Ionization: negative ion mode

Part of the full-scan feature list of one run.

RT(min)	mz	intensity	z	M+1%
11.11	136.896	1.3e1	-	-
11.11	146.937	7.2e0	-	-
11.12	174.830	2.7e1	-	-
11.12	178.863	9.4e0	-	-
11.13	155.861	5.1e0	-	-
11.14	164.842	2.2e1	-	-
11.14	122.894	8.1e0	-	-
11.15	123.901	5.2e0	-	-
11.15	199.806	5.1e1	-	-
11.15	158.841	8.7e0	-	-
11.17	164.837	2.0e1	-	-
11.17	118.994	1.3e1	-	-
11.17	103.918	1.2e1	-	-
11.17	159.865	1.1e1	-	-
11.17	263.167	8.1e0	-	-
11.19	117.931	1.8e1	-	-
11.19	112.982	8.1e0	-	-
11.20	153.868	6.1e0	-	-
11.22	102.948	2.2e1	-	-
11.22	118.989	7.7e0	-	-
11.23	134.988	9.1e0	-	-
11.24	314.736	1.3e1	-	-
11.24	143.867	9.8e0	-	-
11.25	172.830	5.0e1	-	-
11.25	103.917	9.1e0	-	-
11.26	112.985	1.0e1	-	-
11.26	163.854	1.4e1	-	-
11.27	125.873	4.1e1	-	-
11.28	134.897	2.1e1	-	-
11.28	208.818	6.1e0	-	-
11.29	199.802	4.6e1	-	-
11.29	266.152	2.9e1	-	-
11.30	172.828	4.4e1	-	-
11.30	127.870	2.9e1	-	-
11.30	164.835	2.1e1	-	-
11.31	118.994	9.1e0	-	-
11.31	170.833	6.1e1	-	-
11.32	199.807	3.7e1	-	-
11.33	161.862	1.5e1	-	-
11.35	117.926	2.1e1	-	-
11.35	136.872	1.8e1	-	-
11.35	186.845	6.7e0	-	-
11.37	199.857	5.7e0	-	-
11.37	127.874	2.3e1	-	-
11.37	206.820	8.1e0	-	-
11.37	118.930	7.1e0	-	-
11.38	171.837	7.1e0	-	-
11.38	713.189	5.1e0	-	-
11.39	162.838	5.4e1	-	-
11.39	134.888	3.3e1	-	-
11.39	141.865	1.6e1	-	-
11.41	115.917	3.9e1	-	-
11.42	174.827	2.2e1	-	-
11.42	102.951	1.3e1	-	-
11.42	314.724	1.1e1	-	-
11.42	122.894	8.1e0	-	-
11.42	188.846	6.1e0	-	-
11.42	160.841	6.1e1	-	-
11.42	114.930	9.1e0	-	-
11.43	183.010	1.1e1	-	-
11.45	266.146	2.1e1	-	-
11.45	100.929	2.1e1	-	-
11.46	123.903	5.1e0	-	-
11.47	141.867	1.7e1	-	-
11.47	485.276	1.5e1	-	-
11.47	162.981	1.2e1	-	-
11.48	143.860	8.1e0	-	-
11.48	266.152	3.3e1	-	-
11.48	114.935	1.1e1	-	-
11.48	193.821	6.1e0	-	-
11.49	146.938	1.0e1	-	-
11.51	164.837	2.2e1	-	-
11.51	103.921	8.1e0	-	-
11.52	125.874	3.6e1	-	-
11.52	112.979	1.0e1	-	-
11.53	102.947	1.5e1	-	-
11.53	161.860	1.5e1	-	-
11.54	485.281	1.5e1	-	-
11.54	163.861	9.8e0	-	-
11.54	206.830	8.1e0	-	-
11.54	118.925	6.6e0	-	-
11.55	297.736	6.1e0	-	-
11.57	100.933	2.3e1	-	-
11.57	153.872	7.1e0	-	-
11.57	126.883	7.1e0	-	-
11.58	178.979	7.1e0	-	-
11.58	103.918	6.3e0	-	-
11.59	134.892	2.9e1	-	-
11.59	177.844	6.1e0	-	-
11.59	127.866	2.1e1	-	-
11.60	297.152	3.7e1	-	-
11.61	136.867	1.9e1	-	-
11.62	118.989	7.7e0	-	-
11.63	183.012	1.0e1	-	-
11.63	176.826	8.1e0	-	-
11.64	102.947	1.3e1	-	-
11.66	145.934	9.1e0	-	-
11.67	162.986	8.7e0	-	-
11.69	134.892	2.4e1	-	-
11.69	127.871	2.3e1	-	-
11.69	112.983	7.1e0	-	-
11.70	170.831	6.3e1	-	-
11.70	118.988	7.1e0	-	-
11.70	103.918	7.1e0	-	-
11.71	137.011	3.5e1	-	-
11.71	134.886	2.8e1	-	-
11.71	117.926	2.1e1	-	-
11.72	311.167	6.1e0	-	-
11.73	102.948	1.3e1	-	-
11.73	151.877	1.2e1	-	-
11.73	141.861	1.1e1	-	-
11.73	158.849	7.7e0	-	-
11.74	266.150	3.1e1	-	-
11.74	162.979	9.1e0	-	-
11.74	112.978	8.1e0	-	-
11.74	178.981	6.1e0	-	-
11.78	125.876	3.0e1	-	-
11.78	267.145	1.6e1	-	-
11.78	141.869	1.5e1	-	-
11.78	153.871	1.0e1	-	-
11.79	134.884	3.1e1	-	-
11.79	126.876	7.1e0	-	-
11.80	195.808	5.4e1	-	-
11.80	117.930	1.6e1	-	-
11.80	157.866	8.5e0	-	-
11.81	168.836	5.2e1	-	-
11.81	199.803	3.9e1	-	-
11.81	125.872	2.9e1	-	-
11.81	179.837	7.1e0	-	-
11.82	328.754	1.1e1	-	-
11.82	102.949	1.0e1	-	-
11.82	118.927	9.2e0	-	-
11.82	177.845	8.4e0	-	-
11.84	162.839	5.1e1	-	-
11.84	486.265	8.1e0	-	-
11.85	297.150	1.8e1	-	-
11.86	100.934	2.2e1	-	-
11.86	183.016	1.5e1	-	-
11.86	159.873	1.3e1	-	-
11.86	114.929	8.1e0	-	-
11.87	164.840	1.5e1	-	-
11.87	112.986	7.1e0	-	-
11.88	174.828	3.3e1	-	-
11.89	195.811	6.0e1	-	-
11.89	180.853	8.1e0	-	-
11.89	129.867	7.1e0	-	-
11.90	136.872	1.9e1	-	-
11.90	206.971	1.0e1	-	-
11.90	145.925	7.1e0	-	-
11.90	143.864	7.1e0	-	-
11.90	151.873	5.1e0	-	-
11.91	163.871	1.0e1	-	-
11.91	112.979	8.3e0	-	-
11.92	114.934	8.1e0	-	-
11.92	134.897	1.8e1	-	-
11.92	117.927	1.6e1	-	-
11.96	102.944	1.6e1	-	-
11.97	199.802	3.9e1	-	-
11.97	102.951	1.1e1	-	-
11.97	180.859	1.1e1	-	-
11.97	136.870	1.7e1	-	-
11.97	141.868	1.0e1	-	-
11.98	143.870	8.1e0	-	-
11.99	184.852	6.1e0	-	-
12.00	195.808	5.1e1	-	-
12.01	125.874	3.2e1	-	-
12.01	136.888	2.4e1	-	-
12.01	127.870	2.2e1	-	-
12.01	164.833	2.1e1	-	-
12.01	146.934	8.1e0	-	-
12.02	134.989	8.1e0	-	-
12.02	325.183	5.1e0	-	-
12.03	141.871	1.1e1	-	-
12.05	405.265	1.6e1	-	-
12.05	176.829	1.0e1	-	-
12.06	138.869	1.4e1	-	-
12.06	151.875	6.1e0	-	-
12.07	180.869	1.4e1	-	-
12.07	206.971	1.0e1	-	-
12.08	114.937	1.3e1	-	-
12.08	195.812	5.4e1	-	-
12.08	140.867	1.1e1	-	-
12.11	118.995	6.1e0	-	-
12.13	162.836	4.9e1	-	-
12.13	125.927	8.1e0	-	-
12.13	118.928	7.1e0	-	-
12.13	249.147	7.1e0	-	-
12.15	100.929	2.3e1	-	-
12.15	141.875	8.1e0	-	-
12.16	125.874	3.0e1	-	-
12.16	171.834	8.1e0	-	-
12.16	146.933	7.1e0	-	-
12.18	118.990	6.1e0	-	-
12.19	100.916	8.3e0	-	-
12.19	134.985	8.1e0	-	-
12.21	195.809	5.5e1	-	-
12.21	141.865	1.1e1	-	-
12.22	125.871	2.8e1	-	-
12.22	102.948	1.6e1	-	-
12.22	138.869	1.6e1	-	-
